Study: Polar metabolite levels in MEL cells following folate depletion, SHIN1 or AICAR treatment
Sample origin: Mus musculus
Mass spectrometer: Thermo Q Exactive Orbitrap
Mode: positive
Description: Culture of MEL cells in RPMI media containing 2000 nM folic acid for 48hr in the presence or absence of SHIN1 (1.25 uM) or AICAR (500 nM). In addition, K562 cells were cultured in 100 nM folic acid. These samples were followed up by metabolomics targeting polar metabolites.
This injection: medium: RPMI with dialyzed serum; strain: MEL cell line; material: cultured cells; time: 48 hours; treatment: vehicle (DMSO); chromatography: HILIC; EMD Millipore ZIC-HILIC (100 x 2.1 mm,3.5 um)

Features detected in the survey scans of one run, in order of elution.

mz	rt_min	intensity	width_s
119.082	1.06	7.1e5	7
130.098	1.06	6.4e5	7
87.055	1.06	4.2e5	7
115.087	1.06	4.0e5	9
89.071	1.06	3.7e5	7
84.056	1.06	3.7e5	7
83.061	1.16	1.9e6	6
125.091	1.16	1.2e6	6
123.079	1.16	1.1e6	4
110.072	1.16	1.0e6	6
99.055	1.16	9.3e5	6
101.071	1.24	1.8e6	4
87.092	1.24	1.7e6	6
128.118	1.24	1.7e6	10
119.082	1.24	1.1e6	6
111.092	1.24	7.6e5	6
130.098	1.24	5.7e5	10
87.055	1.24	4.3e5	9
115.087	1.24	3.7e5	10
89.071	1.24	3.6e5	5
144.982	1.26	2.1e6	6
149.082	1.26	1.1e6	6
146.981	1.26	1.0e6	6
86.097	1.26	1.0e6	6
104.071	1.31	1.0e6	67
128.107	1.34	7.8e5	22
103.087	1.39	2.6e6	7
119.082	1.39	1.1e6	7
97.076	1.39	5.7e5	9
87.092	1.41	1.4e6	7
101.071	1.44	1.8e6	7
81.045	1.44	1.7e6	7
83.061	1.44	1.5e6	7
86.097	1.44	1.0e6	6
99.055	1.44	8.4e5	7
87.055	1.44	4.0e5	9
149.082	1.56	2.5e6	6
122.071	1.56	1.8e6	16
140.082	1.56	1.7e6	16
111.092	1.56	1.4e6	12
101.071	1.56	1.3e6	9
167.093	1.56	1.1e6	16
153.114	1.56	8.8e5	12
125.082	1.56	8.7e5	15
110.071	1.56	8.7e5	15
119.082	1.56	8.6e5	7
166.109	1.56	7.2e5	12
176.106	1.56	7.0e5	10
107.061	1.56	6.2e5	4
142.098	1.56	6.1e5	18
165.114	1.56	6.0e5	15
128.082	1.56	5.9e5	18
124.051	1.56	5.6e5	10
161.082	1.56	4.7e5	10
111.079	1.56	4.3e5	4
139.098	1.56	4.0e5	18
202.109	1.56	3.9e5	12
155.093	1.56	3.7e5	18
87.055	1.56	3.3e5	7
154.098	1.56	3.1e5	24
95.061	1.56	2.9e5	4
144.982	1.58	1.4e6	9
104.107	1.58	7.9e5	6
146.981	1.58	6.8e5	4
126.103	1.61	2.2e6	10
884.543	1.61	1.3e6	7
103.087	1.61	1.3e6	7
128.118	1.61	1.1e6	9
821.533	1.61	6.7e5	6
138.103	1.61	5.2e5	12
311.258	1.61	9.8e5	6
337.274	1.61	4.3e5	6
577.519	1.63	1.6e6	9
163.098	1.63	1.3e6	10
625.519	1.63	1.3e6	10
812.543	1.63	1.3e6	10
313.274	1.63	9.6e5	9
135.079	1.63	9.1e5	9
628.538	1.63	7.6e5	13
887.563	1.63	7.6e5	12
387.290	1.63	7.5e5	4
178.109	1.63	7.4e5	12
629.550	1.63	7.3e5	16
749.529	1.63	6.0e5	10
113.071	1.63	5.9e5	16
153.077	1.63	4.6e5	9
604.539	1.63	4.3e5	10
863.564	1.63	4.2e5	6
653.551	1.63	4.2e5	10
864.572	1.63	4.1e5	7
520.510	1.63	3.9e5	8
181.109	1.63	3.2e5	12
836.544	1.66	1.8e6	9
886.402	1.66	1.8e6	9
904.591	1.66	1.6e6	12
762.529	1.66	1.2e6	16
834.531	1.66	1.2e6	9
902.575	1.66	1.2e6	13
788.545	1.66	1.1e6	13
928.591	1.66	7.4e5	9
611.465	1.66	6.2e5	9
930.607	1.66	6.1e5	9
651.535	1.66	5.8e5	9
601.520	1.66	4.5e5	7
575.504	1.66	4.2e5	7
810.530	1.68	2.3e6	12
654.332	1.68	1.9e6	10
144.982	1.68	1.7e6	4
663.454	1.68	1.6e6	7
627.535	1.68	1.5e6	10
538.520	1.68	1.3e6	7
734.498	1.68	1.3e6	14
808.514	1.68	1.3e6	10
603.535	1.68	1.2e6	13
369.352	1.68	1.1e6	30
880.589	1.68	1.1e6	14
680.479	1.68	1.0e6	9
784.513	1.68	9.7e5	14
792.061	1.68	7.3e5	7
519.043	1.68	7.0e5	4
578.079	1.68	6.8e5	7
567.439	1.68	6.0e5	12
878.574	1.68	5.5e5	14
882.603	1.68	5.0e5	14
637.306	1.68	5.0e5	7
610.540	1.68	3.8e5	6
534.053	1.68	3.3e5	10
524.709	1.68	3.3e5	10
536.505	1.68	2.9e5	7
429.373	1.69	8.5e5	9
548.394	1.69	4.1e5	10
792.590	1.71	2.3e6	16
790.535	1.71	2.0e6	16
769.554	1.71	1.4e6	22
684.203	1.71	1.0e6	7
856.585	1.71	9.7e5	12
436.342	1.71	9.4e5	7
563.069	1.71	8.9e5	9
685.203	1.71	8.3e5	9
858.600	1.71	6.5e5	9
689.494	1.71	6.3e5	7
621.771	1.71	6.1e5	6
81.169	1.71	6.1e5	19
612.557	1.71	6.0e5	10
190.050	1.71	5.8e5	6
82.954	1.71	5.2e5	16
667.480	1.71	4.0e5	7
828.554	1.71	3.9e5	10
89.841	1.71	2.9e5	6
533.719	1.71	6.0e5	9
536.166	1.71	4.5e5	7
534.387	1.71	3.0e5	6
778.538	1.73	2.3e6	12
716.523	1.73	2.2e6	20
766.573	1.73	2.0e6	17
184.073	1.73	2.0e6	27
738.507	1.73	1.9e6	14
728.523	1.73	1.9e6	14
87.398	1.73	1.9e6	9
703.510	1.73	1.6e6	13
820.621	1.73	1.5e6	12
760.512	1.73	1.4e6	17
830.571	1.73	1.4e6	14
771.572	1.73	1.3e6	13
610.184	1.73	1.3e6	10
802.594	1.73	1.2e6	14
786.526	1.73	1.2e6	17
84.395	1.73	1.1e6	20
794.567	1.73	1.1e6	14
81.504	1.73	1.0e6	22
725.526	1.73	1.0e6	13
722.509	1.73	9.6e5	13
818.604	1.73	9.3e5	14
752.520	1.73	9.2e5	14
804.610	1.73	9.1e5	19
758.497	1.73	8.9e5	13
798.601	1.73	8.9e5	22
796.584	1.73	8.7e5	12
79.840	1.73	8.4e5	25
659.482	1.73	8.2e5	6
854.571	1.73	7.9e5	10
637.468	1.73	7.8e5	9
860.615	1.73	7.5e5	14
800.578	1.73	7.4e5	13
89.842	1.73	6.7e5	6
747.536	1.73	6.5e5	12
577.744	1.73	6.3e5	10
798.564	1.73	6.0e5	12
87.174	1.73	5.9e5	19
592.420	1.73	5.5e5	9
702.214	1.73	5.1e5	7
539.384	1.73	4.8e5	7
607.096	1.73	4.7e5	6
820.584	1.73	4.5e5	10
89.618	1.73	4.4e5	9
504.321	1.73	4.3e5	13
512.343	1.73	4.3e5	4
701.531	1.73	4.2e5	10
413.266	1.73	4.2e5	10
416.268	1.73	4.1e5	12
79.838	1.73	4.0e5	12
736.494	1.73	3.9e5	7
488.325	1.73	2.9e5	7
768.551	1.75	2.8e6	22
777.584	1.75	2.4e6	16
742.537	1.75	2.0e6	19
750.540	1.75	1.5e6	25
792.553	1.75	1.3e6	20
691.546	1.75	9.4e5	19
770.047	1.75	6.8e5	6
125.000	1.75	6.3e5	19
646.615	1.75	5.8e5	12
554.176	1.75	5.5e5	7
78.278	1.75	5.2e5	19
826.595	1.75	5.0e5	10
371.101	1.75	4.6e5	13
79.952	1.75	4.3e5	6
693.527	1.75	4.3e5	7
83.066	1.75	3.8e5	6
468.318	1.75	3.7e5	4
463.131	1.75	3.7e5	7
818.569	1.75	3.6e5	7
418.361	1.75	3.6e5	13
424.364	1.76	5.9e5	12
774.563	1.78	1.6e6	16
87.509	1.78	9.2e5	29
383.204	1.78	9.2e5	6
82.731	1.78	9.0e5	9
399.251	1.78	8.3e5	10
740.558	1.78	5.8e5	17
688.491	1.78	5.3e5	13
406.280	1.78	4.4e5	13
862.629	1.78	4.1e5	6
370.295	1.78	3.6e5	12
460.294	1.78	7.6e5	12
352.321	1.78	3.9e5	12
702.507	1.80	2.5e6	14
87.511	1.80	2.5e6	19
81.393	1.80	2.5e6	22
836.614	1.80	2.4e6	16
769.593	1.80	2.2e6	22
748.548	1.80	2.1e6	13
676.491	1.80	2.1e6	17
770.568	1.80	2.0e6	14
741.526	1.80	1.9e6	22
436.400	1.80	1.8e6	12
81.170	1.80	1.6e6	13
78.280	1.80	1.5e6	12
724.528	1.80	1.5e6	23
690.507	1.80	1.4e6	13
87.176	1.80	1.4e6	13
752.557	1.80	1.3e6	12
417.358	1.80	1.2e6	10
380.337	1.80	1.2e6	13
259.154	1.80	1.1e6	12
692.522	1.80	9.8e5	20
700.527	1.80	9.5e5	27
798.635	1.80	9.1e5	25
406.353	1.80	8.9e5	9
664.528	1.80	7.6e5	12
751.544	1.80	7.6e5	23
89.842	1.80	7.3e5	6
223.064	1.80	7.0e5	9
85.846	1.80	6.8e5	7
82.952	1.80	6.8e5	12
83.066	1.80	6.7e5	12
754.573	1.80	6.7e5	10
335.011	1.80	6.5e5	6
84.061	1.80	6.3e5	13
84.731	1.80	6.3e5	12
86.951	1.80	6.2e5	7
87.287	1.80	6.1e5	10
317.305	1.80	6.1e5	4
674.511	1.80	6.0e5	12
439.340	1.80	6.0e5	9
78.503	1.80	6.0e5	9
714.507	1.80	5.9e5	7
840.645	1.80	5.7e5	6
650.476	1.80	5.2e5	6
81.617	1.80	5.0e5	7
336.311	1.80	4.6e5	7
797.589	1.80	4.4e5	12
824.580	1.80	4.4e5	12
468.390	1.80	4.0e5	16
75.389	1.80	3.8e5	7
360.347	1.80	3.8e5	4
343.321	1.80	3.7e5	4
512.416	1.80	3.6e5	12
297.082	1.80	3.5e5	10
354.337	1.80	3.2e5	7
504.368	1.80	3.2e5	13
535.399	1.80	3.1e5	3
389.112	1.80	3.0e5	7
441.356	1.80	3.0e5	6
90.066	1.80	3.0e5	6
419.373	1.81	6.8e5	13
389.327	1.81	3.6e5	9
796.621	1.83	2.4e6	22
690.543	1.83	2.4e6	19
434.384	1.83	2.3e6	12
413.324	1.83	2.2e6	10
421.317	1.83	2.0e6	10
800.616	1.83	1.9e6	26
82.955	1.83	1.6e6	9
79.841	1.83	1.4e6	16
743.578	1.83	1.4e6	20
701.559	1.83	1.4e6	22
717.526	1.83	1.2e6	14
363.311	1.83	1.1e6	13
726.543	1.83	1.1e6	26
392.255	1.83	1.0e6	10
448.328	1.83	8.1e5	3
275.113	1.83	7.8e5	9
434.313	1.83	5.8e5	10
394.353	1.83	5.0e5	12
729.561	1.83	4.9e5	6
377.326	1.83	4.4e5	7
700.491	1.83	3.8e5	6
528.838	1.83	3.7e5	4
482.405	1.83	3.7e5	4
327.141	1.83	3.6e5	6
422.384	1.83	3.2e5	9
458.348	1.83	3.0e5	10
409.281	1.83	4.4e5	10
329.005	1.85	1.2e6	9
304.175	1.85	8.0e5	9
305.159	1.85	6.7e5	9
778.578	1.85	5.1e5	13
385.293	1.85	3.6e5	12
294.206	1.85	2.9e5	4
110.071	1.87	1.3e6	12
478.339	1.87	1.3e6	3
460.329	1.87	1.0e6	3
327.008	1.87	9.9e5	11
393.265	1.87	5.5e5	11
462.344	1.87	5.4e5	4
325.212	1.87	5.1e5	13
433.318	1.87	4.5e5	7
387.193	1.87	3.9e5	13
305.248	1.87	3.6e5	10
689.559	1.87	3.1e5	14
336.326	1.87	2.9e5	16
84.283	1.90	1.9e6	17
82.954	1.90	1.0e6	23
311.196	1.90	9.8e5	12
356.352	1.90	6.5e5	16
415.212	1.90	5.3e5	7
449.349	1.90	5.0e5	10
91.717	1.90	4.7e5	19
524.299	1.90	3.5e5	14
311.185	1.90	3.5e5	7
316.321	1.90	3.1e5	12
280.162	1.90	2.9e5	6
211.169	1.92	4.4e5	10
171.138	1.92	4.4e5	7
154.098	1.92	3.3e5	9
421.259	1.92	3.1e5	4
84.507	1.95	2.6e6	36
84.619	1.95	1.2e6	33
760.657	1.95	9.0e5	25
158.154	1.95	8.4e5	10
325.249	1.95	6.7e5	8
583.325	1.95	6.5e5	13
466.136	1.95	6.4e5	7
178.109	1.95	5.9e5	6
546.356	1.95	5.2e5	16
426.125	1.95	4.4e5	4
297.181	1.95	4.3e5	12
729.591	1.95	4.2e5	6
731.576	1.95	4.0e5	7
461.332	1.95	3.4e5	4
526.314	1.95	3.4e5	14
255.061	1.95	3.2e5	6
334.186	1.95	3.0e5	10
498.283	1.95	6.1e5	10
509.380	1.95	5.7e5	13
466.330	1.95	3.6e5	16
328.321	1.95	3.6e5	12
721.592	1.97	1.6e6	32
775.603	1.97	1.4e6	27
702.543	1.97	1.3e6	52
82.956	1.97	1.3e6	20
510.393	1.97	1.2e6	14
163.076	1.97	9.9e5	9
461.349	1.97	9.3e5	3
728.558	1.97	8.6e5	23
790.622	1.97	8.5e5	43
736.577	1.97	8.0e5	25
816.641	1.97	7.7e5	33
239.128	1.97	6.7e5	7
280.175	1.97	5.6e5	6
842.662	1.97	5.6e5	27
550.388	1.97	5.5e5	9
675.543	1.97	5.4e5	17
692.407	1.97	5.3e5	7
599.320	1.97	5.1e5	17
601.335	1.97	4.8e5	13
128.082	1.97	4.5e5	9
214.180	1.97	4.5e5	7
674.511	1.97	4.4e5	6
